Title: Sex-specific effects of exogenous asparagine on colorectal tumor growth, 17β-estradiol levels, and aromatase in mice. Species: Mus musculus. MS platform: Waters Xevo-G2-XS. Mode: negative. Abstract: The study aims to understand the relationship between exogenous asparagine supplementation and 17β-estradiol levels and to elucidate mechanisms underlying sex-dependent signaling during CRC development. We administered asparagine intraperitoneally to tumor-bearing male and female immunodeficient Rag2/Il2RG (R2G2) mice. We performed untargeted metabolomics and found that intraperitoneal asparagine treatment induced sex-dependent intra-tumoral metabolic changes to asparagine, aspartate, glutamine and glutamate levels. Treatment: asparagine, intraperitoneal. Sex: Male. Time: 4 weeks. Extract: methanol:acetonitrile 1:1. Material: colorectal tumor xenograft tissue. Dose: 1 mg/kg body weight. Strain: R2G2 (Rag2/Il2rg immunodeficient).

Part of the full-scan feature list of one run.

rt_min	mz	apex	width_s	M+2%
2.31	436.282	3.5e3	9	-
2.31	557.285	2.2e3	7	-
2.31	914.675	1.3e3	3	-
2.31	814.587	7.6e3	3	-
2.31	694.479	1.6e3	8	-
2.31	844.716	1.2e3	1	-
2.32	886.645	2.1e3	4	-
2.32	781.588	4.7e3	12	-
2.32	787.570	3.6e3	3	-
2.32	478.257	1.6e3	9	-
2.32	861.636	1.5e3	7	-
2.32	734.516	1.5e3	3	-
2.32	170.079	1.1e3	4	-
2.33	795.568	6.8e3	18	-
2.33	796.579	6.0e3	34	-
2.33	533.284	2.5e3	4	-
2.33	799.600	2.3e3	15	-
2.33	159.101	1.8e3	13	-
2.33	875.620	1.8e3	5	-
2.33	555.272	7.5e3	6	-
2.33	798.597	4.2e3	17	-
2.34	848.618	7.0e3	6	-
2.34	860.628	4.1e3	7	-
2.34	830.882	1.5e3	3	-
2.35	696.494	2.8e3	7	-
2.35	697.482	2.3e3	9	-
2.36	736.497	4.5e3	3	-
2.36	512.302	1.7e3	8	-
2.36	698.781	1.2e3	3	-
2.37	802.847	5.4e3	2	-
2.37	805.086	1.5e3	3	-
2.37	814.560	9.8e3	5	-
2.37	700.795	3.9e3	7	-
2.37	512.310	1.6e3	2	-
2.37	823.586	1.4e3	4	-
2.37	883.530	1.2e3	4	-
2.38	818.879	5.5e3	2	-
2.38	704.549	2.4e3	21	-
2.38	670.480	1.1e3	8	-
2.38	801.548	6.2e3	6	-
2.39	734.529	2.1e3	10	-
2.39	740.803	1.7e3	3	-
2.39	256.231	1.1e3	3	-
2.40	743.029	2.4e3	5	-
2.40	883.537	1.3e3	13	-
2.40	884.557	1.2e3	3	-
2.41	713.491	8.8e3	9	-
2.41	888.606	1.1e3	4	-
2.41	735.532	1.2e3	3	-
2.42	776.830	1.5e3	2	-
2.42	480.308	1.4e3	7	-
2.42	927.557	1.1e3	2	-
2.43	901.536	1.3e3	5	-
2.43	714.779	2.9e3	4	-
2.43	253.215	2.4e3	7	-
2.43	1091.768	2.0e3	6	-
2.43	929.566	1.5e3	8	-
2.43	883.526	1.2e3	3	-
2.44	1103.764	1.7e3	8	-
2.44	823.580	1.3e3	3	-
2.44	716.793	8.1e3	5	-
2.44	870.609	1.4e3	4	-
2.44	735.478	1.3e3	8	-
2.45	836.617	1.1e3	3	-
2.45	557.284	4.8e3	4	-
2.45	646.478	2.8e3	7	-
2.45	1077.246	2.3e3	5	-
2.45	859.543	1.9e3	4	-
2.45	1105.284	1.4e3	7	-
2.45	850.608	1.3e3	3	-
2.45	921.580	1.2e3	4	-
2.46	778.715	6.1e3	2	-
2.46	750.678	3.4e3	4	-
2.46	282.251	1.9e3	8	-
2.46	233.151	1.3e3	9	-
2.46	884.563	1.2e3	6	-
2.47	736.513	1.1e4	4	-
2.47	675.513	8.1e3	9	-
2.47	662.473	6.0e3	5	11
2.47	737.504	5.4e3	3	-
2.47	808.611	3.6e3	7	-
2.47	660.458	3.3e3	5	-
2.47	559.300	2.7e3	3	-
2.47	1078.251	2.4e3	5	-
2.47	1090.767	2.1e3	3	-
2.47	1092.269	2.0e3	6	-
2.47	892.582	1.6e3	5	-
2.47	647.473	1.5e3	2	-
2.47	707.497	1.5e3	11	-
2.47	1092.770	1.3e3	5	-
2.47	206.079	1.2e3	9	-
2.48	533.285	7.6e3	2	-
2.48	128.016	7.5e3	6	-
2.48	248.971	7.3e3	24	-
2.48	894.596	2.1e3	3	-
2.48	721.481	2.0e3	7	-
2.48	679.464	1.8e3	7	-
2.48	866.570	1.7e3	3	-
2.48	870.609	1.4e3	4	-
2.48	212.223	1.3e3	4	-
2.48	205.159	1.2e3	5	-
2.48	1105.269	1.2e3	4	-
2.48	756.586	1.2e4	16	-
2.48	697.962	7.4e3	7	-
2.48	821.576	6.4e3	5	-
2.48	782.602	6.1e3	23	-
2.48	887.586	1.8e3	8	-
2.48	860.633	1.7e3	4	-
2.48	866.583	1.6e3	5	-
2.48	876.626	1.5e3	9	-
2.49	255.232	8.3e3	7	-
2.49	531.270	7.4e3	3	-
2.49	537.317	3.5e3	3	-
2.49	857.674	1.6e3	6	-
2.49	759.603	1.4e3	7	-
2.49	922.602	1.3e3	3	-
2.49	655.468	1.2e3	8	-
2.49	684.452	4.1e3	7	-
2.49	784.618	3.1e3	11	-
2.49	737.995	3.1e3	7	-
2.49	800.612	2.3e3	5	-
2.49	877.589	2.2e3	4	-
2.49	852.581	1.4e3	3	-
2.49	895.602	1.1e3	3	-
2.50	535.302	4.3e3	4	-
2.50	126.000	2.4e3	13	-
2.50	859.686	2.2e3	6	-
2.50	657.483	1.9e3	7	-
2.50	114.054	1.9e3	6	-
2.50	811.637	1.9e3	8	-
2.50	879.606	1.5e3	4	-
2.50	851.573	1.5e3	3	-
2.50	873.704	1.5e3	3	-
2.50	891.605	1.3e3	3	-
2.50	698.969	7.4e3	6	-
2.50	695.463	3.4e3	7	-
2.50	726.996	3.0e3	7	-
2.50	216.999	1.9e3	4	-
2.50	736.984	1.4e3	9	-
2.50	893.624	1.4e3	2	-
2.50	904.554	1.4e3	5	-
2.50	879.593	1.4e3	4	-
2.50	681.482	1.2e3	9	-
2.51	697.464	1.2e4	7	-
2.51	712.983	7.3e3	6	-
2.51	416.073	6.3e3	3	-
2.51	300.038	5.8e3	18	-
2.51	283.263	4.6e3	10	-
2.51	231.005	4.0e3	7	-
2.51	107.035	3.6e3	8	-
2.51	1050.667	3.0e3	4	-
2.51	204.066	3.0e3	4	-
2.51	1052.692	2.7e3	5	88
2.51	930.544	2.0e3	2	-
2.51	867.597	1.4e3	4	-
2.51	129.018	1.3e3	9	-
2.51	402.115	1.2e4	3	-
2.51	916.562	1.1e4	4	-
2.51	994.611	9.3e3	5	-
2.51	188.018	8.0e3	3	-
2.51	1028.658	8.0e3	3	75
2.51	158.045	7.6e3	3	-
2.51	755.367	7.2e3	2	-
2.51	333.092	5.7e3	3	-
2.51	1192.660	4.4e3	3	29
2.51	157.049	4.3e3	6	-
2.51	810.633	3.0e3	2	-
2.51	1005.645	2.8e3	3	-
2.51	1008.587	2.6e3	4	-
2.51	1052.680	2.5e3	3	-
2.51	145.012	2.1e3	4	-
2.51	94.979	2.1e3	8	-
2.51	479.276	2.0e3	18	-
2.51	369.062	1.9e3	6	-
2.51	826.626	1.8e3	2	-
2.51	265.147	1.7e3	8	-
2.51	325.062	1.7e3	4	-
2.51	494.139	1.6e3	3	-
2.51	890.548	1.4e3	5	-
2.51	859.526	1.4e3	3	-
2.51	812.649	1.2e3	6	-
2.51	431.123	1.1e3	2	-
2.51	311.165	1.1e3	9	-
2.51	761.542	1.1e3	3	-
2.52	1000.626	1.2e4	3	-
2.52	966.581	1.2e4	5	72
2.52	1010.603	1.1e4	5	-
2.52	117.054	1.0e4	4	-
2.52	401.118	8.8e3	3	-
2.52	190.016	7.6e3	4	-
2.52	918.576	7.2e3	5	48
2.52	450.206	6.7e3	3	-
2.52	992.595	6.2e3	5	-
2.52	434.086	6.0e3	3	-
2.52	169.990	5.8e3	3	-
2.52	998.638	5.5e3	6	-
2.52	1018.620	4.0e3	4	70
2.52	1022.635	3.8e3	4	72
2.52	991.584	3.7e3	6	-
2.52	982.577	3.6e3	5	-
2.52	1015.638	3.6e3	4	-
2.52	378.115	3.4e3	3	-
2.52	1048.646	3.4e3	4	-
2.52	1024.656	2.9e3	3	-
2.52	1057.752	2.5e3	3	-
2.52	1027.671	2.5e3	5	-
2.52	497.285	2.5e3	6	-
2.52	311.046	2.4e3	3	-
2.52	137.985	2.1e3	6	-
2.52	87.008	2.1e3	3	-
2.52	1034.604	2.1e3	6	-
2.52	1042.664	2.0e3	3	-
2.52	369.056	1.9e3	6	-
2.52	429.109	1.9e3	3	-
2.52	833.008	1.7e3	4	-
2.52	413.164	1.5e3	3	-
2.52	432.162	1.4e3	2	-
2.52	1009.586	1.4e3	4	-
2.52	399.150	1.3e3	3	-
2.52	1006.575	1.2e3	4	-
2.53	122.974	8.5e3	8	-
2.53	191.018	4.1e3	6	-
2.53	182.044	2.8e3	5	-
2.53	1055.729	2.0e3	4	-
2.53	303.081	1.8e3	4	-
2.53	834.020	1.6e3	3	-
2.53	100.002	1.4e3	4	-
2.53	1046.627	1.3e3	3	-
2.53	1076.685	1.3e3	6	-
2.53	1044.680	1.3e3	7	-
2.53	761.554	1.3e3	8	-
2.53	140.984	1.2e3	6	-
2.53	486.180	1.1e3	3	-
2.53	153.030	1.1e4	5	-
2.53	671.463	9.8e3	5	-
2.53	751.339	9.2e3	2	-
2.53	140.033	7.4e3	5	-
2.53	847.019	3.2e3	4	-
2.53	969.053	3.1e3	3	-
2.53	845.509	2.9e3	2	-
2.53	122.023	2.9e3	6	-
2.53	915.534	2.7e3	7	-
2.53	968.049	2.4e3	4	-
2.53	941.544	2.3e3	3	-
2.53	954.538	1.9e3	3	-
2.53	132.028	1.7e3	5	-
2.53	495.269	1.4e3	4	-
2.53	943.038	1.1e3	2	-
2.54	124.039	1.6e3	5	-
2.54	781.586	1.5e3	2	-
2.54	301.019	2.8e3	3	-
2.55	727.339	7.4e3	2	-
2.55	1014.624	7.1e3	2	-
2.55	645.448	3.5e3	9	-
2.56	1036.600	5.7e3	4	-
2.56	732.516	2.1e3	5	-
2.56	1064.630	4.8e3	5	102
2.56	800.498	1.8e3	4	-
2.57	1037.602	3.2e3	4	-
2.57	810.539	2.8e3	2	50
2.57	487.302	2.3e3	6	-
2.57	725.322	1.8e3	2	-
2.57	1062.616	1.8e3	6	-
2.57	889.518	1.8e3	5	-
2.57	929.595	1.1e3	5	-
2.57	1067.648	2.5e3	5	47
2.57	898.556	2.5e3	5	-
2.57	282.251	2.1e3	5	-
2.57	831.583	1.5e3	2	-
2.57	891.537	1.2e3	6	-
2.58	283.039	8.4e3	7	-
2.58	798.562	4.2e3	5	-
2.58	896.545	3.1e3	4	-
2.58	1042.633	2.7e3	4	-
2.58	134.893	2.3e3	6	-
2.58	1093.722	2.0e3	5	58
2.58	1091.710	1.4e3	5	-
2.58	185.081	1.3e3	3	-
2.58	940.561	4.2e3	3	-
2.58	894.527	3.3e3	3	-
2.58	337.122	2.3e3	3	-
2.59	870.529	4.5e3	3	-
2.59	854.606	1.4e3	3	-
2.59	781.580	1.4e3	6	-
2.59	1092.714	1.1e3	3	-
2.60	753.542	2.2e3	3	-
2.60	786.526	1.5e3	4	-
2.60	1072.650	1.1e3	2	-
2.61	822.570	1.1e4	8	-
2.61	780.571	3.3e3	5	-
2.61	784.521	2.6e3	3	-
2.61	810.633	2.3e3	6	-
2.61	647.462	2.0e3	14	-
2.61	455.241	1.6e3	2	-
2.61	872.536	1.5e3	5	-
2.61	786.514	1.4e3	8	-
2.61	1174.656	1.1e3	2	-
2.61	828.584	3.7e3	6	-
2.61	777.556	1.5e3	4	-
2.61	410.085	1.5e3	5	-
2.61	170.022	1.1e3	4	-
2.61	759.473	1.1e3	4	-
2.62	296.101	2.6e3	3	-
2.62	619.428	1.2e3	6	-
2.62	820.559	1.1e4	8	-
2.62	823.572	4.7e3	7	-
2.62	836.562	3.7e3	3	-
2.62	852.558	2.8e3	3	-
2.62	819.553	2.2e3	3	-
2.62	904.562	1.5e3	4	-
2.62	902.566	1.4e3	4	-
2.62	874.554	1.4e3	5	-
2.62	853.670	1.4e3	4	-
2.62	911.579	1.1e3	6	-
2.63	880.591	3.3e3	3	-
2.63	914.554	2.2e3	4	-
2.63	879.573	2.0e3	4	-
2.63	697.481	2.0e3	4	-
2.63	876.561	1.9e3	4	-
2.63	930.579	1.9e3	3	-
2.63	912.542	1.7e3	6	-
2.63	904.572	1.6e3	3	-
2.63	832.614	1.4e3	4	-
2.63	619.435	1.3e3	6	-
2.63	862.578	1.2e3	2	-
2.63	878.579	4.1e3	3	-
2.63	434.179	1.4e3	3	-
2.64	171.006	6.0e3	3	-
2.64	173.002	2.3e3	3	-
2.64	133.013	1.5e3	5	-
2.64	852.669	2.7e3	5	-
2.64	788.522	1.2e3	4	-
2.65	546.134	2.9e3	4	-
2.65	438.103	1.6e3	2	-
2.65	674.487	3.6e3	5	-
2.65	886.523	1.1e3	2	-
2.66	1010.635	3.2e3	5	-
2.66	989.609	2.0e3	5	66
2.66	940.577	2.0e3	5	-
2.66	389.120	1.9e3	6	-
2.66	995.655	1.9e3	5	53
2.66	427.172	1.2e3	2	-
2.66	548.128	1.1e3	3	-
2.67	967.621	4.3e3	5	36
2.67	1061.642	3.9e3	5	52
2.67	983.614	3.7e3	5	30
2.67	1035.625	2.8e3	5	-
2.67	965.599	1.5e3	3	-
2.67	835.641	1.4e3	11	-
2.67	889.535	1.2e3	5	-
2.67	890.549	3.9e3	3	-
2.67	993.633	1.7e3	4	-
2.67	981.604	1.7e3	5	-
2.67	1017.630	1.4e3	3	62
2.68	1009.632	5.3e3	5	-
2.68	1011.645	3.9e3	4	-
2.68	888.537	2.4e3	3	-
2.68	1007.616	1.9e3	6	-
2.68	258.053	1.8e3	3	-
2.68	1033.624	1.7e3	5	-
2.68	1059.630	1.7e3	5	-
2.68	1089.669	1.3e3	5	-
2.68	1017.644	1.2e3	5	-
2.68	1034.620	1.1e3	8	-
2.68	351.059	3.2e3	6	39
2.68	385.221	3.1e3	3	-
2.68	255.232	1.6e3	4	-
2.68	1117.759	1.4e3	2	-
2.69	771.636	2.5e3	11	-
2.69	168.012	1.6e3	11	-
2.69	1115.745	1.2e3	3	-
2.69	996.645	1.1e3	3	-
2.69	862.526	1.7e3	3	90
2.69	261.131	1.7e3	8	-
2.69	965.609	1.2e3	3	-
2.70	569.161	7.3e3	6	38
2.70	816.527	1.2e3	3	-
2.71	419.097	3.8e3	7	-
2.71	224.102	2.9e3	2	-
2.71	1114.741	1.8e3	10	-
2.71	304.378	8.6e3	4	-
2.71	106.979	6.6e3	8	-
2.72	1185.735	7.6e3	4	-
2.72	321.093	2.6e3	3	-
2.72	1116.751	2.4e3	8	-
2.72	311.294	2.4e3	3	-
2.72	526.336	1.9e3	4	-
2.72	757.458	1.8e3	5	-
2.72	755.442	1.6e3	3	-
2.72	178.016	3.5e3	9	-
2.72	592.360	2.5e3	4	-
2.72	490.360	2.1e3	4	-
2.73	309.276	3.0e3	4	-
2.73	506.289	1.6e3	5	-
2.73	579.357	1.4e3	4	-
2.73	307.262	1.1e3	5	-
2.73	1006.646	1.1e3	3	-
2.73	89.023	1.1e3	5	-
2.73	161.007	1.0e4	6	-
2.73	1187.745	7.1e3	5	36
